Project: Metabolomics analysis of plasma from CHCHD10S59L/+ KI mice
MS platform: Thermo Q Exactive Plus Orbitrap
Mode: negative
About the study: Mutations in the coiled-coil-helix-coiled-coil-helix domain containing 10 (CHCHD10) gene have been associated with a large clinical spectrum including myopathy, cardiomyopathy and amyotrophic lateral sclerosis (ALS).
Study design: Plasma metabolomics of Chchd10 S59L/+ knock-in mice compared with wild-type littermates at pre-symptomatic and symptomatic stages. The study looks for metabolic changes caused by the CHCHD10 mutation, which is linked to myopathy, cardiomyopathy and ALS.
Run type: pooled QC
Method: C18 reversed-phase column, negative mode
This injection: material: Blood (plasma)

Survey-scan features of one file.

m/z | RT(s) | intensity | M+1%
203.067 | 82 | 3.3e5 | -
58.003 | 82 | 2.5e5 | -
420.965 | 82 | 2.1e5 | -
58.004 | 82 | 2.0e5 | -
100.925 | 82 | 1.8e5 | -
59.012 | 83 | 2.6e5 | -
290.954 | 83 | 1.1e6 | -
99.924 | 83 | 9.1e5 | -
96.968 | 83 | 8.5e5 | -
627.091 | 83 | 8.5e5 | 36
88.039 | 83 | 5.3e5 | -
418.964 | 83 | 3.9e5 | -
133.922 | 83 | 3.1e5 | -
415.963 | 83 | 2.8e5 | -
143.082 | 83 | 4.3e5 | -
132.899 | 83 | 3.7e5 | -
135.970 | 83 | 2.2e5 | -
641.091 | 83 | 8.6e5 | -
644.089 | 83 | 8.5e5 | -
687.003 | 83 | 4.5e5 | -
217.016 | 83 | 2.6e5 | -
67.274 | 83 | 1.8e5 | -
227.983 | 83 | 1.6e5 | -
117.918 | 84 | 4.3e5 | -
341.002 | 84 | 3.0e5 | -
190.948 | 84 | 2.2e5 | -
86.023 | 84 | 2.3e5 | -
685.003 | 84 | 2.8e5 | -
273.066 | 84 | 2.6e5 | -
117.924 | 84 | 1.9e5 | -
88.039 | 85 | 4.6e5 | -
607.133 | 85 | 3.4e5 | -
135.030 | 85 | 2.4e5 | -
373.009 | 85 | 5.2e5 | -
661.097 | 85 | 8.5e5 | -
691.003 | 85 | 3.3e5 | -
72.992 | 85 | 3.1e5 | -
630.993 | 85 | 2.7e5 | -
646.090 | 86 | 4.9e5 | -
483.111 | 86 | 4.7e5 | -
